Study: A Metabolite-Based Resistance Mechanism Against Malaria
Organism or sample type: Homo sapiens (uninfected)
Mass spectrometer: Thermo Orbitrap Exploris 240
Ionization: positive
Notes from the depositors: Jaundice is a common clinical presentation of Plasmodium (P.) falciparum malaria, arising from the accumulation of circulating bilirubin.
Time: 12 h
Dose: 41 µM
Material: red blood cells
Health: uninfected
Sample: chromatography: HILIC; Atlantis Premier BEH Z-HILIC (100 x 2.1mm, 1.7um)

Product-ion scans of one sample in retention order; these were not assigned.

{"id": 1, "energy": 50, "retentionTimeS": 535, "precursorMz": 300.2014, "msms": {"54.7475": 999, "54.8136": 891, "55.8935": 902, "95.1112": 945, "198.4992": 947, "212.8959": 943}}

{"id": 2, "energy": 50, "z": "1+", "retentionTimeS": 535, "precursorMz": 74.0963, "msms": {"46.0651": 99, "74.0964": 999}}

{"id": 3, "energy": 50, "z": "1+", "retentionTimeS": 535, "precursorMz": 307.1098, "msms": {"50.9786": 99, "71.0737": 99, "134.0184": 600, "174.1510": 107, "176.0407": 999}}

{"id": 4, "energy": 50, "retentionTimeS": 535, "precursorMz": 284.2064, "msms": {"51.3869": 999, "59.4324": 876, "62.8717": 900, "73.9030": 876}}

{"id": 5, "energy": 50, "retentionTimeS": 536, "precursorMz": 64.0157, "msms": {"45.1292": 948, "47.3314": 996, "49.0351": 999}}

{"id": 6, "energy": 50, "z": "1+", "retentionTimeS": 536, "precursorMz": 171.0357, "msms": {"46.0652": 999, "72.0446": 927, "89.0711": 662, "155.9156": 350}}

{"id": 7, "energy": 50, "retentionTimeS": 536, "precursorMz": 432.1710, "msms": {"74.4455": 924, "85.1284": 871, "92.2842": 999, "122.1627": 836, "128.6793": 865, "156.2151": 897, "182.1454": 996, "352.4518": 932}}

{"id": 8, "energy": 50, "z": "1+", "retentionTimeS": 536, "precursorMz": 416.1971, "msms": {"91.0059": 872, "216.8387": 856, "360.3569": 999, "377.8309": 982}}

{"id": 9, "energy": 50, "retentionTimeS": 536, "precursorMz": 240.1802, "msms": {"56.5937": 999, "103.2463": 979, "107.2164": 957}}

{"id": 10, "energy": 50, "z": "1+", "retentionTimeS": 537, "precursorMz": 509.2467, "msms": {"150.0707": 382, "231.2733": 401, "247.1089": 999, "280.6932": 357, "292.9275": 386, "445.9202": 358}}

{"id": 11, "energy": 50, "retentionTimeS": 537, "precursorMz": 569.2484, "msms": {"176.0415": 999, "292.9935": 406, "448.2299": 448, "490.7392": 417}}

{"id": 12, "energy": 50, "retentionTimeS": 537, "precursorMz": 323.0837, "msms": {"97.1071": 508, "192.0143": 999, "225.9135": 486, "263.2719": 546}}

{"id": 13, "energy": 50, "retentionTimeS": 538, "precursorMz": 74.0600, "msms": {"46.0651": 999, "74.0603": 72}}

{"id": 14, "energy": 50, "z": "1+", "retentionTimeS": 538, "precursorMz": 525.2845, "msms": {"66.3010": 259, "132.0770": 999, "203.7092": 283, "463.9925": 289}}

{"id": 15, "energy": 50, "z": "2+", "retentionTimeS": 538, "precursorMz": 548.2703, "msms": {"154.8082": 920, "155.1109": 746, "169.1374": 945, "468.2679": 920, "832.3048": 999, "965.4996": 985}}

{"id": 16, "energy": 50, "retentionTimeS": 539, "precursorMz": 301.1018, "msms": {"52.5852": 831, "69.0584": 906, "69.1887": 999, "79.0515": 855, "89.5129": 916, "273.4744": 846}}

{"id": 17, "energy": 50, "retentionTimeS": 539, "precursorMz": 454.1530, "msms": {"60.9117": 526, "62.6128": 509, "123.3819": 579, "192.0138": 999, "326.5202": 531}}

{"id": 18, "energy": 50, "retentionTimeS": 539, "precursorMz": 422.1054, "msms": {"61.9964": 863, "72.7856": 904, "109.3863": 884, "124.3108": 926, "140.6884": 931, "150.0863": 927, "414.2382": 999}}

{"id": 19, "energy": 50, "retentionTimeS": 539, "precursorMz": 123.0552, "msms": {"42.0212": 58, "76.0943": 226, "80.0497": 264, "93.9454": 74, "123.0553": 999}}

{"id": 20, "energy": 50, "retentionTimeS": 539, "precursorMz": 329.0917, "msms": {"110.6567": 111, "114.6203": 118, "134.0191": 474, "136.9417": 116, "176.0409": 999, "314.4318": 128}}

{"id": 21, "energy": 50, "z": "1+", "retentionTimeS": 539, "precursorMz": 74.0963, "msms": {"46.0651": 104, "74.0964": 999}}

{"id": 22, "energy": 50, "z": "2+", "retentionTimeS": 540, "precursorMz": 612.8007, "msms": {"143.6394": 822, "154.0598": 999, "166.3749": 935, "181.3181": 772, "210.1115": 764, "926.1379": 840}}

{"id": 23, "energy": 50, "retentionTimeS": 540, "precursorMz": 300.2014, "msms": {"51.0698": 878, "59.8224": 853, "88.7427": 920, "89.0605": 999, "91.3057": 955, "130.8657": 877, "145.5901": 880, "229.5350": 861}}

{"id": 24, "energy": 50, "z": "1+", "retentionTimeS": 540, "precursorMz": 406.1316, "msms": {"71.5478": 243, "94.7654": 245, "95.2584": 244, "127.1685": 236, "406.1346": 999}}

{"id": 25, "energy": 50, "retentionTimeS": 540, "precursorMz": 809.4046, "msms": {"136.0486": 631, "154.0590": 999, "285.1275": 635, "318.9900": 314}}

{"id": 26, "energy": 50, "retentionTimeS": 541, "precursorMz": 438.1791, "msms": {"134.0189": 324, "176.0407": 999, "190.0580": 73, "289.7063": 83}}

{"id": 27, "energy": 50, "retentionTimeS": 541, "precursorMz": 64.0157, "msms": {"43.2784": 945, "43.5159": 999, "45.0108": 909}}

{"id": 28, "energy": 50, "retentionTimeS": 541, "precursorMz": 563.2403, "msms": {"81.0910": 999, "90.1008": 817, "93.9585": 922, "364.7536": 976}}

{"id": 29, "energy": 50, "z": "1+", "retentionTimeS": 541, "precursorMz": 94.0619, "msms": {"47.0532": 999, "48.7497": 92, "53.7412": 90, "74.2729": 94, "74.8958": 75, "94.0652": 169}}

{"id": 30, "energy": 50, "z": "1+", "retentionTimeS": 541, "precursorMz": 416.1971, "msms": {"69.8923": 94, "84.0234": 77, "136.0481": 999, "154.0587": 855}}

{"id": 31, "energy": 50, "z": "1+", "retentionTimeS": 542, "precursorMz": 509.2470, "msms": {"162.8603": 261, "247.1095": 999, "419.9898": 241, "427.8349": 227}}

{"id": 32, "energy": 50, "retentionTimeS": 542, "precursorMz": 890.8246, "msms": {"110.0717": 999, "266.0945": 759, "336.9019": 656}}

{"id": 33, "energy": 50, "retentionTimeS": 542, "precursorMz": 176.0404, "msms": {"86.9930": 170, "134.0188": 999, "176.0408": 229}}

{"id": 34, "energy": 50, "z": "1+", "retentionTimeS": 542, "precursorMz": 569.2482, "msms": {"81.4835": 425, "84.6920": 484, "103.3103": 440, "113.2426": 429, "136.7576": 465, "176.0411": 999, "230.6221": 506, "334.7145": 528}}

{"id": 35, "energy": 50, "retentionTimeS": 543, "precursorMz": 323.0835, "msms": {"56.0656": 747, "59.8936": 664, "61.0639": 678, "192.0159": 999}}

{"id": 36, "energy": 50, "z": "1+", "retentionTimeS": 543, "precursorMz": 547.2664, "msms": {"136.0481": 650, "154.0595": 999, "155.1687": 338, "158.0922": 376, "166.0864": 372, "240.9774": 386}}

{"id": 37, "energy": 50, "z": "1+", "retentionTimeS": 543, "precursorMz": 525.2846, "msms": {"55.6715": 245, "56.6111": 252, "56.9888": 233, "74.8360": 258, "91.4822": 263, "132.0772": 999}}

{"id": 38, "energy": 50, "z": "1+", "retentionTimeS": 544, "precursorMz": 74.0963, "msms": {"46.0651": 105, "74.0964": 999}}

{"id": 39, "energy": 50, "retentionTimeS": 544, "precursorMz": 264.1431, "msms": {"61.0335": 249, "90.0549": 565, "91.0586": 410, "115.0693": 211, "132.0763": 999, "133.0810": 500, "141.9976": 212, "189.9710": 200}}

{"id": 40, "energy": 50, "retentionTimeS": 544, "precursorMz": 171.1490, "msms": {"46.0652": 999, "53.0733": 296, "57.0697": 416, "72.0444": 857, "86.9840": 313, "89.0712": 798, "100.1125": 445, "112.9219": 326, "171.1508": 615}}
